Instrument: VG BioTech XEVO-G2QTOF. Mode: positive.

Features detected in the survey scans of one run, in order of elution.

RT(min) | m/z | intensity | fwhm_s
0.06 | 156.966 | 2.0e2 | 4
0.06 | 107.950 | 1.9e2 | 1
0.08 | 145.930 | 2.9e2 | 2
0.09 | 117.937 | 1.7e2 | 1
0.10 | 97.964 | 1.6e2 | 2
0.10 | 118.944 | 1.4e2 | 2
0.11 | 159.967 | 3.9e2 | 2
0.11 | 142.961 | 1.9e2 | 2
0.11 | 131.966 | 1.5e2 | 1
0.13 | 130.008 | 2.5e2 | 4
0.13 | 161.969 | 1.4e2 | 2
0.14 | 96.960 | 2.0e2 | 2
0.15 | 139.960 | 1.8e2 | 6
0.15 | 145.928 | 2.5e2 | 3
0.15 | 156.963 | 1.9e2 | 7
0.16 | 157.999 | 2.9e2 | 5
0.16 | 147.930 | 1.8e2 | 2
0.16 | 156.969 | 1.4e2 | 2
0.16 | 130.005 | 1.9e2 | 3
0.16 | 111.017 | 1.3e2 | 3
0.20 | 139.965 | 1.5e2 | 4
0.20 | 182.960 | 2.4e2 | 3
0.21 | 149.929 | 1.9e2 | 6
0.22 | 102.012 | 1.2e2 | 3
0.22 | 163.941 | 3.0e2 | 2
0.23 | 186.951 | 2.8e2 | 3
0.23 | 148.976 | 1.3e2 | 3
0.23 | 159.969 | 3.0e2 | 5
0.23 | 258.889 | 1.4e2 | 2
0.23 | 107.948 | 1.2e2 | 3
0.24 | 117.937 | 1.7e2 | 2
0.24 | 145.952 | 1.4e2 | 3
0.25 | 96.960 | 1.3e2 | 2
0.25 | 153.127 | 1.2e2 | 2
0.25 | 130.012 | 1.3e2 | 3
0.26 | 149.929 | 1.3e2 | 3
0.26 | 139.964 | 1.7e2 | 3
0.27 | 97.969 | 1.4e2 | 8
0.27 | 146.936 | 1.3e2 | 2
0.28 | 113.961 | 2.9e2 | 2
0.28 | 169.976 | 2.4e2 | 2
0.28 | 117.933 | 2.0e2 | 2
0.29 | 97.969 | 2.2e2 | 2
0.29 | 142.963 | 1.5e2 | 6
0.30 | 107.950 | 1.9e2 | 2
0.30 | 139.960 | 1.5e2 | 2
0.30 | 158.000 | 3.0e2 | 4
0.32 | 130.007 | 2.8e2 | 4
0.32 | 156.965 | 1.7e2 | 6
0.32 | 145.955 | 1.3e2 | 5
0.35 | 117.934 | 2.9e2 | 5
0.38 | 159.966 | 4.0e2 | 6
0.38 | 186.978 | 1.4e2 | 2
0.38 | 113.964 | 3.9e2 | 5
0.38 | 143.958 | 3.0e2 | 6
0.39 | 171.992 | 2.3e2 | 2
0.40 | 130.010 | 2.3e2 | 4
0.42 | 149.933 | 1.4e2 | 8
0.43 | 97.967 | 1.5e2 | 4
0.44 | 159.968 | 2.5e2 | 2
0.44 | 161.970 | 1.4e2 | 5
0.45 | 182.964 | 1.5e2 | 5
0.45 | 147.931 | 1.2e2 | 4
0.46 | 186.980 | 1.4e2 | 5
0.47 | 118.945 | 2.1e2 | 4
0.47 | 171.993 | 2.0e2 | 3
0.51 | 184.984 | 3.1e2 | 4
0.51 | 130.007 | 2.3e2 | 10
0.52 | 96.960 | 1.6e2 | 9
0.52 | 136.952 | 1.6e2 | 2
0.54 | 184.990 | 2.8e2 | 2
0.54 | 149.930 | 2.0e2 | 2
0.54 | 182.985 | 4.4e2 | 9
0.54 | 153.127 | 1.2e2 | 2
0.55 | 113.961 | 3.0e2 | 3
0.55 | 143.957 | 2.7e2 | 13
0.55 | 171.993 | 2.1e2 | 3
0.56 | 184.985 | 2.2e2 | 4
0.56 | 156.966 | 1.8e2 | 7
0.56 | 96.963 | 1.3e2 | 2
0.56 | 159.965 | 3.6e2 | 4
0.56 | 145.958 | 1.2e2 | 2
0.57 | 118.941 | 2.2e2 | 8
0.57 | 96.960 | 1.8e2 | 2
0.58 | 107.950 | 2.2e2 | 4
0.58 | 154.966 | 1.2e2 | 3
0.58 | 97.968 | 1.8e2 | 7
0.59 | 158.002 | 3.4e2 | 8
0.59 | 128.971 | 1.3e2 | 2
0.59 | 106.992 | 1.2e2 | 2
0.59 | 145.925 | 1.2e2 | 3
0.60 | 149.928 | 1.6e2 | 2
0.61 | 156.964 | 1.3e2 | 3
0.63 | 139.961 | 2.3e2 | 4
0.66 | 163.940 | 3.7e2 | 10
0.66 | 96.960 | 1.4e2 | 4
0.66 | 145.929 | 1.6e2 | 6
0.66 | 187.961 | 1.3e2 | 4
0.67 | 159.969 | 3.7e2 | 8
0.68 | 118.946 | 1.4e2 | 2
0.68 | 142.957 | 1.5e2 | 2
0.69 | 184.986 | 1.8e2 | 2
0.74 | 94.044 | 5.5e2 | 6
0.74 | 66.018 | 3.3e2 | 3
0.74 | 146.164 | 2.8e2 | 5
0.74 | 102.970 | 1.7e2 | 3
0.81 | 189.160 | 2.6e2 | 4
0.86 | 133.060 | 2.7e2 | 7
0.88 | 134.080 | 4.6e2 | 4
0.88 | 81.034 | 4.3e2 | 6
0.92 | 173.022 | 4.6e2 | 5
0.92 | 113.022 | 2.2e2 | 7
0.93 | 256.078 | 4.8e2 | 7
0.93 | 121.027 | 4.0e2 | 4
0.93 | 384.089 | 3.9e2 | 6
0.93 | 123.063 | 3.8e2 | 6
0.93 | 141.016 | 3.3e2 | 5
0.93 | 354.105 | 3.0e2 | 5
0.93 | 117.054 | 2.8e2 | 6
0.93 | 162.074 | 2.5e2 | 6
0.93 | 135.062 | 2.1e2 | 4
0.93 | 205.125 | 1.8e2 | 6
0.93 | 517.020 | 1.4e2 | 11
0.95 | 137.080 | 4.8e2 | 4
0.95 | 83.049 | 4.6e2 | 4
0.95 | 182.081 | 4.1e2 | 4
0.95 | 365.105 | 3.3e2 | 8
0.95 | 476.157 | 2.0e2 | 8
0.95 | 87.044 | 2.0e2 | 7
0.95 | 367.097 | 1.9e2 | 5
0.95 | 223.063 | 1.8e2 | 8
0.95 | 222.096 | 1.7e2 | 6
0.95 | 429.940 | 1.5e2 | 10
0.95 | 362.095 | 1.4e2 | 5
0.97 | 166.085 | 5.1e2 | 6
0.97 | 101.059 | 4.1e2 | 4
0.97 | 174.112 | 3.6e2 | 6
0.97 | 99.045 | 3.4e2 | 9
0.97 | 181.050 | 3.3e2 | 5
0.97 | 215.139 | 3.2e2 | 5
0.97 | 350.148 | 3.2e2 | 5
0.97 | 384.077 | 2.6e2 | 5
0.97 | 133.048 | 2.1e2 | 11
0.97 | 494.015 | 2.0e2 | 8
0.97 | 144.139 | 1.9e2 | 4
0.99 | 128.070 | 4.7e2 | 6
0.99 | 72.080 | 4.3e2 | 3
0.99 | 166.088 | 2.5e2 | 7
1.00 | 258.103 | 3.1e2 | 3
1.00 | 204.127 | 2.5e2 | 6
1.00 | 186.112 | 2.1e2 | 5
1.00 | 307.028 | 1.3e2 | 6
1.01 | 158.116 | 4.4e2 | 5
1.01 | 171.029 | 3.1e2 | 5
1.01 | 519.010 | 2.1e2 | 3
1.01 | 202.140 | 1.4e2 | 5
1.02 | 174.036 | 2.2e2 | 3
1.02 | 307.075 | 1.7e2 | 6
1.02 | 123.055 | 1.6e2 | 8
1.02 | 592.994 | 1.4e2 | 5
1.03 | 306.005 | 2.1e2 | 9
1.05 | 143.033 | 5.1e2 | 12
1.05 | 131.034 | 2.3e2 | 3
1.06 | 396.024 | 1.4e2 | 3
1.06 | 146.043 | 1.2e2 | 7
1.07 | 171.025 | 2.3e2 | 11
1.07 | 264.019 | 2.3e2 | 2
1.07 | 256.080 | 1.4e2 | 2
1.08 | 172.060 | 3.9e2 | 7
1.08 | 148.064 | 2.9e2 | 3
1.08 | 344.086 | 2.6e2 | 4
1.08 | 175.021 | 2.4e2 | 10
1.08 | 335.080 | 1.5e2 | 2
1.08 | 247.041 | 1.3e2 | 6
1.08 | 495.008 | 3.6e2 | 2
1.08 | 87.044 | 1.7e2 | 3
1.08 | 144.979 | 1.4e2 | 5
1.09 | 210.928 | 1.5e2 | 5
1.09 | 115.041 | 3.3e2 | 2
1.10 | 104.106 | 1.5e2 | 1
1.10 | 141.959 | 4.5e2 | 2
1.10 | 113.965 | 2.2e2 | 2
1.10 | 144.982 | 1.3e2 | 6
1.10 | 205.950 | 2.9e2 | 4
1.10 | 116.074 | 1.6e2 | 2
1.10 | 231.969 | 1.2e2 | 3
1.11 | 129.017 | 3.4e2 | 12
1.11 | 285.910 | 2.7e2 | 3
1.11 | 161.041 | 2.3e2 | 4
1.11 | 277.974 | 2.2e2 | 2
1.11 | 321.963 | 1.4e2 | 2
1.12 | 139.039 | 2.5e2 | 4
1.12 | 286.910 | 1.8e2 | 1
1.12 | 230.988 | 1.6e2 | 0
1.12 | 169.015 | 1.4e2 | 2
1.12 | 144.103 | 1.4e2 | 1
1.12 | 142.052 | 1.3e2 | 2
1.12 | 130.088 | 1.3e2 | 2
1.12 | 224.936 | 1.2e2 | 2
1.12 | 175.024 | 2.1e2 | 1
1.12 | 113.961 | 1.8e2 | 4
1.12 | 495.009 | 1.8e2 | 1
1.12 | 361.052 | 1.4e2 | 2
1.12 | 204.089 | 1.4e2 | 2
1.12 | 344.092 | 3.8e2 | 5
1.12 | 160.093 | 1.9e2 | 2
1.12 | 495.021 | 1.8e2 | 2
1.12 | 393.993 | 1.2e2 | 1
1.13 | 259.960 | 2.3e2 | 1
1.13 | 246.068 | 1.2e2 | 1
1.13 | 171.030 | 3.3e2 | 2
1.13 | 172.978 | 1.9e2 | 2
1.13 | 277.033 | 2.7e2 | 2
1.13 | 285.919 | 1.3e2 | 2
1.14 | 101.023 | 2.3e2 | 3
1.14 | 131.035 | 2.2e2 | 2
1.14 | 286.919 | 1.9e2 | 1
1.14 | 382.077 | 1.4e2 | 2
1.14 | 186.953 | 1.5e2 | 0
1.14 | 142.118 | 1.3e2 | 1
1.14 | 230.987 | 1.3e2 | 1
1.15 | 210.924 | 3.4e2 | 4
1.15 | 285.911 | 2.2e2 | 2
1.15 | 150.060 | 1.5e2 | 3
1.15 | 305.027 | 1.4e2 | 1
1.15 | 160.098 | 2.8e2 | 1
1.15 | 190.108 | 1.3e2 | 5
1.15 | 111.042 | 1.2e2 | 1
1.15 | 161.044 | 2.4e2 | 2
1.15 | 175.021 | 2.1e2 | 2
1.15 | 156.967 | 1.8e2 | 1
1.15 | 135.944 | 1.7e2 | 1
1.15 | 193.066 | 1.6e2 | 1
1.16 | 129.015 | 3.5e2 | 3
1.16 | 202.956 | 2.1e2 | 2
1.16 | 203.053 | 1.4e2 | 2
1.16 | 344.095 | 4.1e2 | 1
1.16 | 277.037 | 1.7e2 | 1
1.16 | 275.994 | 2.0e2 | 4
1.16 | 147.074 | 1.4e2 | 1
1.16 | 337.092 | 1.5e2 | 2
1.16 | 145.047 | 1.3e2 | 1
1.16 | 109.028 | 1.2e2 | 3
1.17 | 202.950 | 2.4e2 | 3
1.17 | 162.074 | 2.0e2 | 1
1.17 | 128.109 | 1.9e2 | 1
1.17 | 123.055 | 2.0e2 | 1
1.17 | 96.961 | 1.3e2 | 2
1.17 | 344.087 | 4.0e2 | 3
1.17 | 113.964 | 2.8e2 | 1
1.17 | 130.052 | 2.4e2 | 2
1.17 | 132.133 | 1.6e2 | 1
1.18 | 259.960 | 2.3e2 | 1
1.18 | 142.123 | 2.2e2 | 1
1.18 | 335.079 | 1.2e2 | 4
1.18 | 193.071 | 1.4e2 | 2
1.18 | 143.034 | 3.4e2 | 9
1.18 | 133.047 | 2.6e2 | 1
1.18 | 72.081 | 2.5e2 | 1
1.18 | 204.085 | 1.6e2 | 3
1.19 | 148.057 | 2.0e2 | 2
1.19 | 229.161 | 1.3e2 | 1
1.19 | 128.071 | 4.9e2 | 2
1.19 | 128.106 | 1.7e2 | 1
1.19 | 495.018 | 1.5e2 | 1
1.19 | 405.005 | 1.5e2 | 1
1.19 | 216.967 | 1.6e2 | 3
1.20 | 210.933 | 2.5e2 | 2
1.20 | 261.038 | 1.9e2 | 4
1.20 | 113.961 | 1.8e2 | 4
1.20 | 142.085 | 2.4e2 | 1
1.20 | 176.093 | 2.6e2 | 2
1.20 | 157.053 | 1.4e2 | 1
1.21 | 259.964 | 1.8e2 | 4
1.21 | 277.032 | 1.8e2 | 3
1.21 | 124.039 | 4.5e2 | 3
1.21 | 130.048 | 3.7e2 | 4
1.21 | 193.066 | 1.7e2 | 3
1.21 | 256.083 | 4.1e2 | 3
1.21 | 216.124 | 1.4e2 | 3
1.24 | 202.953 | 3.5e2 | 7
1.24 | 307.092 | 2.6e2 | 3
1.24 | 275.990 | 1.9e2 | 2
1.24 | 145.048 | 1.6e2 | 3
1.24 | 159.967 | 1.3e2 | 6
1.24 | 128.067 | 2.1e2 | 4
1.25 | 171.029 | 1.4e2 | 3
1.25 | 124.036 | 2.0e2 | 1
1.26 | 189.038 | 5.5e2 | 2
1.26 | 148.059 | 2.3e2 | 3
1.26 | 204.088 | 2.2e2 | 1
1.26 | 215.138 | 1.8e2 | 3
1.26 | 186.078 | 1.3e2 | 3
1.26 | 161.042 | 1.9e2 | 3
1.26 | 101.023 | 1.5e2 | 1
1.27 | 186.957 | 1.9e2 | 7
1.27 | 174.077 | 1.2e2 | 2
1.27 | 201.953 | 2.3e2 | 1
1.27 | 187.914 | 1.3e2 | 1
1.27 | 175.022 | 1.9e2 | 2
1.27 | 186.072 | 1.3e2 | 2
1.28 | 337.086 | 5.2e2 | 3
1.28 | 172.058 | 2.2e2 | 4
1.28 | 381.069 | 2.2e2 | 2
1.28 | 176.088 | 1.4e2 | 4
1.28 | 160.095 | 4.5e2 | 2
1.28 | 307.089 | 4.4e2 | 1
1.28 | 184.981 | 1.3e2 | 2
1.29 | 307.099 | 4.8e2 | 3
1.29 | 166.083 | 4.1e2 | 1
1.29 | 352.050 | 3.0e2 | 3
1.29 | 135.943 | 1.8e2 | 5
1.29 | 141.022 | 1.4e2 | 2
1.29 | 204.120 | 3.9e2 | 2
1.29 | 177.036 | 2.2e2 | 4
1.29 | 150.059 | 1.7e2 | 3
1.29 | 128.955 | 1.7e2 | 2
1.29 | 163.941 | 1.6e2 | 2
1.29 | 153.075 | 1.5e2 | 2
1.29 | 204.129 | 1.3e2 | 2
1.30 | 353.050 | 1.9e2 | 2
1.30 | 177.041 | 3.8e2 | 2
1.30 | 166.087 | 5.6e2 | 1
1.30 | 101.059 | 2.5e2 | 2
1.30 | 145.048 | 1.3e2 | 3
1.31 | 142.087 | 2.5e2 | 1
1.31 | 113.964 | 2.0e2 | 2
1.31 | 147.078 | 1.4e2 | 2
1.31 | 377.047 | 1.3e2 | 2
1.31 | 141.013 | 1.2e2 | 3
1.31 | 204.123 | 3.6e2 | 2
1.32 | 188.093 | 4.2e2 | 4
1.32 | 381.078 | 3.7e2 | 2
1.32 | 176.092 | 3.3e2 | 3
1.32 | 188.127 | 2.3e2 | 2
1.32 | 133.036 | 1.7e2 | 2
1.32 | 188.052 | 1.6e2 | 3
1.32 | 182.072 | 1.3e2 | 2
1.32 | 157.016 | 3.6e2 | 2
1.33 | 277.032 | 2.9e2 | 5
1.33 | 291.952 | 1.7e2 | 1
1.33 | 219.136 | 1.4e2 | 1
1.33 | 174.077 | 1.2e2 | 2
1.33 | 335.074 | 5.1e2 | 5
1.33 | 143.031 | 2.3e2 | 1
1.33 | 158.043 | 2.1e2 | 2
1.33 | 344.100 | 1.9e2 | 1
1.33 | 141.019 | 1.8e2 | 1
1.34 | 201.951 | 2.4e2 | 2
1.34 | 160.133 | 4.4e2 | 2
1.34 | 344.134 | 3.1e2 | 2
1.34 | 186.957 | 2.2e2 | 2
1.34 | 143.959 | 1.6e2 | 2
1.34 | 261.039 | 1.2e2 | 1
1.34 | 172.977 | 2.4e2 | 1
1.34 | 113.964 | 2.1e2 | 3
1.34 | 186.075 | 1.5e2 | 1
1.35 | 118.944 | 1.4e2 | 1
1.35 | 242.986 | 1.4e2 | 3
1.35 | 149.931 | 1.4e2 | 2
1.35 | 133.033 | 3.3e2 | 2
1.35 | 142.121 | 2.6e2 | 2
1.35 | 186.114 | 1.6e2 | 1
1.35 | 261.095 | 1.3e2 | 1
1.35 | 182.081 | 5.8e2 | 4
1.35 | 143.034 | 3.0e2 | 2
1.35 | 263.023 | 1.6e2 | 2
1.35 | 117.054 | 1.5e2 | 3
1.35 | 405.010 | 1.3e2 | 2
1.35 | 148.062 | 2.2e2 | 2
1.35 | 337.091 | 1.7e2 | 1
1.36 | 127.039 | 2.5e2 | 5
1.36 | 337.081 | 1.8e2 | 3
1.36 | 111.004 | 1.7e2 | 1
1.36 | 174.074 | 1.4e2 | 3
1.36 | 188.132 | 1.5e2 | 1
1.36 | 160.105 | 1.5e2 | 3
1.36 | 155.972 | 1.4e2 | 2
1.37 | 202.949 | 4.0e2 | 2
1.37 | 139.002 | 3.5e2 | 5
1.37 | 186.110 | 2.3e2 | 3
1.37 | 113.962 | 1.4e2 | 2
1.37 | 133.050 | 1.3e2 | 3
1.37 | 145.049 | 2.3e2 | 2
1.37 | 292.026 | 1.4e2 | 2
1.37 | 322.038 | 1.3e2 | 1
1.37 | 189.039 | 3.6e2 | 6
1.37 | 176.093 | 1.9e2 | 2
1.37 | 150.053 | 1.7e2 | 1
1.37 | 117.933 | 1.4e2 | 2
1.38 | 127.038 | 1.9e2 | 2
1.38 | 186.075 | 1.5e2 | 1
1.38 | 263.012 | 2.2e2 | 1
1.38 | 344.094 | 2.1e2 | 4
1.38 | 144.099 | 1.8e2 | 3
1.38 | 128.107 | 1.2e2 | 1
1.38 | 198.151 | 3.6e2 | 1
1.38 | 277.033 | 3.0e2 | 2
1.38 | 116.072 | 2.9e2 | 1
1.38 | 215.141 | 1.4e2 | 4
